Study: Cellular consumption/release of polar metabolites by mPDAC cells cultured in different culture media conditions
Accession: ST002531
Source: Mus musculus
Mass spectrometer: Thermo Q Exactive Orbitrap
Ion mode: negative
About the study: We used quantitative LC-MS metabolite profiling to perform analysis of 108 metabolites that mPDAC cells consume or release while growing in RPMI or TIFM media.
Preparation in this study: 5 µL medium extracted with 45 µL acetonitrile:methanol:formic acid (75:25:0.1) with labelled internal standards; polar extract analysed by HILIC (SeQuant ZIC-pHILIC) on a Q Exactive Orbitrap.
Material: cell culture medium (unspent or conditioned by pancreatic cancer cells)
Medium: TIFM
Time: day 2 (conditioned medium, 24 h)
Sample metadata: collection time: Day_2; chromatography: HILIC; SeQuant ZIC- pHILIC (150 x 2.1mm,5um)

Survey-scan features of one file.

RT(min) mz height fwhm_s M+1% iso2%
9.42 309.134 7.2e4 8 - -
9.42 214.076 4.4e4 15 - -
9.42 340.953 2.5e4 7 - -
9.42 72.010 2.0e4 5 - -
9.44 188.022 7.6e4 11 - -
9.44 294.072 5.8e4 9 - -
9.44 346.169 5.4e4 15 - -
9.44 136.053 4.9e4 9 - -
9.44 423.946 4.4e4 8 - -
9.44 115.004 4.3e4 9 - -
9.44 341.152 4.2e4 20 - -
9.44 307.116 4.1e4 9 - -
9.44 190.020 3.9e4 14 - -
9.44 315.155 3.8e4 7 - -
9.44 104.004 3.5e4 42 - -
9.44 306.103 2.5e4 13 - -
9.44 119.048 2.2e4 17 - -
9.44 586.754 2.2e4 6 - -
9.44 308.150 2.1e4 6 - -
9.46 292.075 1.2e5 13 - -
9.46 302.130 7.4e4 15 31 -
9.46 159.485 6.5e4 22 - -
9.46 159.080 6.3e4 13 - -
9.46 143.109 3.0e4 8 - -
9.46 81.046 2.3e4 25 - -
9.46 74.994 2.2e4 8 - -
9.48 155.060 6.6e4 14 - -
9.48 282.094 4.7e4 9 - -
9.48 197.097 4.4e4 11 - -
9.48 94.991 4.1e4 15 - -
9.48 298.156 2.6e4 7 - -
9.50 256.098 1.3e5 13 - -
9.50 242.082 4.4e4 11 - -
9.50 360.072 3.2e4 12 - -
9.50 157.125 2.3e4 12 - -
9.50 132.031 2.0e4 12 - -
9.52 387.168 2.2e5 11 11 -
9.52 197.024 1.5e5 13 - -
9.52 297.111 8.0e4 14 - -
9.52 326.126 7.4e4 11 - -
9.52 230.021 5.8e4 13 - -
9.52 637.941 5.3e4 15 - -
9.52 159.490 4.6e4 6 - -
9.52 649.310 3.9e4 9 - -
9.52 78.959 2.9e4 9 - -
9.52 339.145 2.9e4 9 - -
9.52 130.081 2.6e4 8 - -
9.52 518.238 2.5e4 7 - -
9.52 138.029 2.5e4 14 - -
9.54 261.134 2.3e5 11 12 -
9.54 152.045 2.2e5 15 - -
9.54 166.040 1.9e5 13 - -
9.54 392.204 1.5e5 11 - -
9.54 379.149 9.6e4 15 - -
9.54 98.976 8.3e4 7 - -
9.54 654.346 6.7e4 11 - -
9.54 226.051 6.6e4 9 - -
9.54 125.002 6.6e4 12 - -
9.54 134.037 6.4e4 15 - -
9.54 523.274 5.2e4 8 - -
9.54 374.132 4.6e4 18 - -
9.54 174.018 4.3e4 12 - -
9.54 195.052 3.9e4 11 - -
9.54 159.428 2.7e4 11 - -
9.56 366.112 2.5e5 15 - -
9.56 131.060 1.9e5 11 - -
9.56 268.097 1.5e5 11 - -
9.56 545.256 6.9e4 11 - -
9.56 168.037 5.8e4 13 - -
9.56 463.097 5.7e4 13 - -
9.56 676.329 4.5e4 12 - -
9.56 785.417 4.2e4 8 - -
9.56 780.382 3.6e4 6 - -
9.56 299.108 2.7e4 7 - -
9.56 463.905 2.5e4 9 - -
9.56 137.988 2.3e4 31 - -
9.56 554.216 2.1e4 9 - -
9.58 214.046 6.2e4 15 - -
9.58 89.038 6.0e4 8 - -
9.58 75.009 4.5e4 20 - -
9.58 690.324 3.5e4 9 - -
9.58 143.109 2.5e4 14 - -
9.58 667.555 2.5e4 13 - -
9.58 98.816 2.4e4 11 - -
9.58 138.021 2.2e4 18 - -
9.60 276.105 8.7e4 12 - -
9.60 195.081 6.3e4 11 - -
9.60 637.927 5.5e4 26 - -
9.60 130.052 4.7e4 11 - -
9.60 94.991 4.6e4 7 - -
9.60 130.051 3.9e4 22 - -
9.60 395.100 3.5e4 12 - -
9.60 130.048 3.4e4 12 - -
9.60 130.076 3.2e4 9 - -
9.60 304.030 3.0e4 13 - -
9.60 698.308 2.6e4 6 - -
9.60 179.037 2.3e4 9 - -
9.60 238.042 2.3e4 9 - -
9.61 141.992 1.2e5 15 - -
9.61 282.036 5.1e4 22 - -
9.61 88.033 4.3e4 11 - -
9.61 88.046 3.2e4 12 - -
9.61 572.269 3.0e4 7 - -
9.61 182.076 2.5e4 20 - -
9.61 85.199 2.3e4 12 - -
9.61 208.085 2.1e4 9 - -
9.63 316.148 2.4e5 14 - -
9.63 139.986 1.5e5 15 - -
9.63 372.133 1.3e5 15 - -
9.63 88.045 7.8e4 12 - -
9.63 215.048 6.4e4 8 - -
9.63 360.014 4.1e4 15 - -
9.63 90.020 3.8e4 15 - -
9.63 256.238 2.9e4 58 - -
9.63 506.351 2.5e4 9 - -
9.63 142.918 2.5e4 8 - -
9.65 361.010 1.8e5 17 - -
9.65 194.047 1.4e5 13 - -
9.65 74.024 1.3e5 14 - -
9.65 205.054 1.2e5 30 - -
9.65 215.026 9.0e4 9 - -
9.65 212.067 5.2e4 8 - -
9.65 436.168 4.8e4 7 - -
9.65 469.117 4.4e4 17 - -
9.65 221.043 3.4e4 6 - -
9.65 135.046 2.9e4 38 - -
9.65 160.028 2.8e4 7 - -
9.67 123.049 2.3e5 20 - -
9.67 149.056 1.4e5 19 - -
9.67 149.047 1.3e5 22 - -
9.67 268.106 1.1e5 9 - -
9.67 293.012 9.9e4 11 - -
9.67 85.030 8.4e4 27 - -
9.67 136.053 8.1e4 17 - -
9.67 332.110 6.5e4 6 - -
9.67 274.126 4.5e4 9 - -
9.67 553.192 4.4e4 11 - -
9.67 222.064 4.1e4 13 - -
9.67 295.010 3.9e4 9 - -
9.67 130.088 3.7e4 50 - -
9.67 175.063 3.6e4 35 - -
9.67 165.042 3.5e4 15 - -
9.67 178.074 3.3e4 15 - -
9.67 215.003 2.7e4 11 - -
9.67 485.162 2.6e4 6 - -
9.69 105.039 2.0e5 25 - -
9.69 131.036 1.8e5 24 - -
9.69 87.009 8.4e4 33 - -
9.69 260.982 8.1e4 12 - -
9.69 173.959 7.7e4 18 - -
9.69 127.052 7.1e4 5 - -
9.69 367.030 6.4e4 18 - -
9.69 239.025 6.2e4 11 - -
9.69 174.956 6.1e4 12 - -
9.69 184.074 5.1e4 18 - -
9.69 275.120 4.9e4 8 - -
9.69 184.063 4.4e4 46 - -
9.69 95.015 4.3e4 17 - -
9.69 547.172 4.2e4 17 - -
9.69 211.933 4.0e4 7 - -
9.69 417.191 3.6e4 17 - -
9.69 204.058 2.7e4 30 - -
9.69 149.996 2.6e4 12 - -
9.71 356.092 9.4e4 14 - -
9.71 116.929 8.9e4 15 - -
9.71 258.984 7.9e4 12 - -
9.71 371.163 5.7e4 11 - -
9.71 141.018 5.5e4 12 - -
9.71 96.974 5.3e4 8 - -
9.71 299.032 3.4e4 6 - -
9.71 105.003 3.3e4 96 - -
9.71 83.015 3.0e4 7 - -
9.71 212.930 2.6e4 7 - -
9.71 265.004 2.3e4 13 - -
9.73 217.040 7.5e4 8 - -
9.73 277.061 7.1e4 6 - -
9.73 288.078 7.0e4 11 - -
9.73 211.074 4.6e4 28 - -
9.73 114.029 4.0e4 17 - -
9.73 201.040 3.3e4 7 - -
9.73 94.988 2.9e4 32 - -
9.73 210.101 2.5e4 6 - -
9.73 94.970 2.2e4 12 - -
9.75 319.030 1.7e5 8 - -
9.75 336.165 1.4e5 8 - -
9.75 194.907 9.9e4 14 - -
9.75 235.955 8.4e4 13 - -
9.75 324.047 6.3e4 9 - -
9.75 145.056 5.4e4 9 - -
9.75 96.967 5.3e4 7 - -
9.75 173.047 5.0e4 18 - -
9.75 166.064 4.3e4 14 - -
9.75 294.098 2.9e4 6 - -
9.75 122.026 2.4e4 20 - -
9.75 171.068 2.3e4 11 - -
9.77 313.097 8.7e4 14 - -
9.77 138.971 6.8e4 109 - -
9.77 125.025 4.5e4 26 - -
9.77 382.051 4.1e4 8 - -
9.77 291.133 3.7e4 8 - -
9.77 187.063 3.4e4 6 - -
9.77 267.002 2.7e4 14 - -
9.79 132.069 1.1e5 14 - -
9.79 292.061 9.3e4 9 - -
9.79 167.045 8.1e4 13 - -
9.79 115.004 6.7e4 7 - -
9.79 297.077 4.9e4 9 - -
9.79 408.048 3.1e4 9 - -
9.79 423.941 2.9e4 15 - -
9.79 312.089 2.3e4 6 - -
9.79 668.117 2.1e4 8 - -
9.81 128.011 4.5e4 6 - -
9.81 309.090 4.1e4 9 - -
9.81 418.004 3.7e4 6 - -
9.81 181.040 3.1e4 7 - -
9.81 152.084 2.8e4 9 - -
9.81 273.002 2.8e4 7 - -
9.81 229.046 2.6e4 11 - -
9.81 436.951 2.1e4 11 - -
9.83 149.076 1.7e5 13 - -
9.83 521.037 7.0e4 9 - -
9.83 166.024 3.3e4 11 - -
9.83 682.176 3.1e4 7 - -
9.83 116.961 2.1e4 11 - -
9.85 683.180 1.4e5 13 - -
9.85 145.069 9.5e4 8 - -
9.85 146.060 9.2e4 12 - -
9.85 239.142 9.0e4 77 - -
9.85 124.016 7.9e4 15 - -
9.85 119.018 4.3e4 6 - -
9.85 188.417 3.7e4 48 - -
9.85 172.062 3.2e4 15 - -
9.85 546.023 3.0e4 9 - -
9.85 242.963 2.9e4 9 - -
9.85 107.226 2.4e4 7 - -
9.85 360.118 2.0e4 13 - -
9.87 124.002 2.0e5 5 - -
9.87 275.095 1.9e5 11 - -
9.87 499.055 1.5e5 15 - -
9.87 108.013 1.1e5 14 - -
9.87 145.069 1.1e5 12 - -
9.87 123.903 1.1e5 114 - -
9.87 201.073 5.9e4 9 - -
9.87 396.021 4.9e4 13 - -
9.87 159.543 3.6e4 18 - -
9.87 109.042 3.5e4 24 - -
9.87 250.853 2.9e4 18 - -
9.87 145.045 2.6e4 11 - -
9.87 137.975 2.2e4 11 - -
9.87 152.924 2.1e4 18 - -
9.89 115.004 1.0e5 11 - -
9.89 127.062 1.0e5 17 - -
9.89 145.057 8.6e4 12 - -
9.89 127.017 8.4e4 18 - -
9.89 273.082 7.5e4 13 - -
9.89 423.933 7.1e4 12 - -
9.89 649.057 4.6e4 18 - -
9.89 151.077 4.2e4 15 - -
9.89 127.017 4.1e4 12 - -
9.89 668.078 3.3e4 13 - -
9.89 340.602 2.8e4 8 - -
9.89 501.051 2.8e4 15 - -
9.89 113.227 2.8e4 21 - -
9.89 216.295 2.5e4 19 - -
9.89 195.053 2.5e4 24 - -
9.89 98.806 2.5e4 12 - -
9.89 555.109 2.4e4 8 - -
9.89 74.210 2.4e4 19 - -
9.89 85.193 2.3e4 12 - -
9.89 115.975 2.2e4 8 - -
9.89 93.007 2.1e4 28 - -
9.89 108.137 2.0e4 53 - -
9.89 90.447 2.0e4 11 - -
9.91 164.001 1.8e5 24 - -
9.91 207.991 7.9e4 22 - -
9.91 192.020 5.5e4 11 - -
9.91 874.104 5.3e4 5 - -
9.91 100.041 5.0e4 8 - -
9.91 278.099 3.9e4 12 - -
9.91 469.733 3.3e4 31 - -
9.91 94.994 3.3e4 31 - -
9.91 668.035 3.1e4 11 - -
9.91 145.079 3.0e4 12 - -
9.91 896.085 3.0e4 13 - -
9.91 384.524 2.9e4 39 - -
9.91 121.884 2.8e4 15 - -
9.91 146.693 2.8e4 15 - -
9.91 586.765 2.8e4 35 - -
9.91 188.419 2.5e4 25 - -
9.91 88.799 2.4e4 25 - -
9.91 210.995 2.3e4 8 - -
9.91 652.061 2.2e4 8 - -
9.91 81.197 2.1e4 15 - -
9.91 176.458 2.0e4 11 - -
9.93 627.076 8.8e4 13 - -
9.93 624.072 7.6e4 13 - -
9.93 749.089 5.9e4 14 - -
9.93 188.106 4.5e4 9 - -
9.93 630.079 4.3e4 13 - -
9.93 463.866 3.2e4 8 - -
9.93 753.672 3.2e4 28 - -
9.93 754.091 3.0e4 8 - -
9.93 116.073 2.5e4 58 - -
9.93 212.053 2.5e4 12 - -
9.93 97.990 2.2e4 20 - -
9.93 104.413 2.2e4 27 - -
9.95 125.008 2.5e5 17 - -
9.95 502.059 1.5e5 15 - -
9.95 128.011 1.4e5 13 - -
9.95 80.966 5.8e4 37 - -
9.95 880.111 4.6e4 9 - -
9.95 82.030 4.1e4 26 - -
9.95 865.166 4.1e4 17 - -
9.95 646.054 3.8e4 19 - -
9.95 159.424 3.5e4 17 - -
9.95 504.055 3.4e4 9 - -
9.95 163.989 3.1e4 30 - -
9.95 377.043 2.7e4 15 - -
9.95 185.966 2.6e4 50 - -
9.95 395.751 2.6e4 9 - -
9.95 98.821 2.5e4 19 - -
9.95 287.175 2.4e4 33 - -
9.95 205.877 2.4e4 9 - -
9.95 320.557 2.3e4 17 - -
9.95 74.218 2.0e4 33 - -
9.97 124.014 2.0e5 13 - -
9.97 255.031 1.3e5 14 - -
9.97 125.005 1.2e5 17 - -
9.97 129.016 1.1e5 14 - -
9.97 123.998 7.3e4 17 - -
9.97 124.017 6.5e4 12 - -
9.97 256.063 6.0e4 14 - -
9.97 755.096 5.4e4 12 - -
9.97 877.108 4.9e4 11 - -
9.97 771.071 4.2e4 13 - -
9.97 464.178 3.7e4 14 - -
9.97 85.202 2.6e4 24 - -
9.97 136.864 2.4e4 17 - -
9.97 74.216 2.3e4 13 - -
9.97 98.788 2.2e4 17 - -
9.99 752.094 8.0e4 12 - -
9.99 114.021 6.3e4 14 - -
9.99 254.024 6.0e4 18 - -
9.99 167.005 5.3e4 21 - -
9.99 774.074 4.2e4 15 - -
9.99 187.063 2.8e4 26 - -
9.99 87.046 2.7e4 12 - -
9.99 279.079 2.6e4 25 - -
9.99 117.050 2.0e4 12 - -
10.01 123.994 1.3e5 12 - -
10.01 124.019 1.3e5 9 - -
10.01 113.037 1.1e5 14 - -
10.01 124.023 7.4e4 6 - -
10.01 505.062 5.2e4 14 - -
10.01 94.972 4.4e4 19 - -
10.01 180.118 3.7e4 8 - -
10.01 124.045 3.5e4 19 - -
10.01 104.055 2.8e4 21 - -
10.01 758.101 2.2e4 7 - -
10.03 179.036 2.3e4 12 - -
10.05 245.090 1.8e5 13 - -
10.05 127.008 1.3e5 9 - -
10.05 205.037 9.0e4 12 - -
10.05 313.073 5.2e4 9 - -
10.05 458.183 3.8e4 15 - -
10.05 323.101 3.3e4 9 - -
10.05 899.088 3.2e4 13 - -
10.05 423.941 3.2e4 6 - -
10.05 219.997 2.7e4 15 - -
10.05 866.364 2.5e4 13 - -
10.05 116.026 2.3e4 19 - -
10.05 88.762 2.0e4 11 - -
10.07 111.010 1.0e5 11 - -
10.07 173.011 9.5e4 13 - -
10.07 524.040 5.9e4 18 - -
10.07 293.178 5.4e4 31 - -
10.07 115.041 4.6e4 37 - -
10.07 341.983 3.6e4 14 - -
10.07 418.004 3.4e4 14 - -
10.07 419.960 3.3e4 22 - -
10.07 275.120 2.7e4 9 - -
10.07 159.426 2.3e4 13 - -
10.07 121.110 2.3e4 15 - -
10.07 350.357 2.1e4 8 - -
10.07 91.023 2.1e4 15 - -
10.09 194.078 2.2e5 12 - -
10.09 320.097 1.1e5 9 - -
10.09 197.086 6.0e4 8 - -
10.09 401.950 5.9e4 14 - -
10.09 145.052 5.6e4 21 - -
10.09 113.056 5.0e4 17 - -
10.09 399.025 3.5e4 19 - -
10.09 129.057 3.4e4 8 - -
10.09 334.981 3.3e4 9 - -
10.09 166.064 3.1e4 13 - -
10.09 111.021 2.9e4 17 - -
10.09 277.014 2.8e4 12 - -
10.09 164.985 2.7e4 14 - -
10.09 168.701 2.7e4 30 - -
10.09 102.028 2.3e4 8 - -
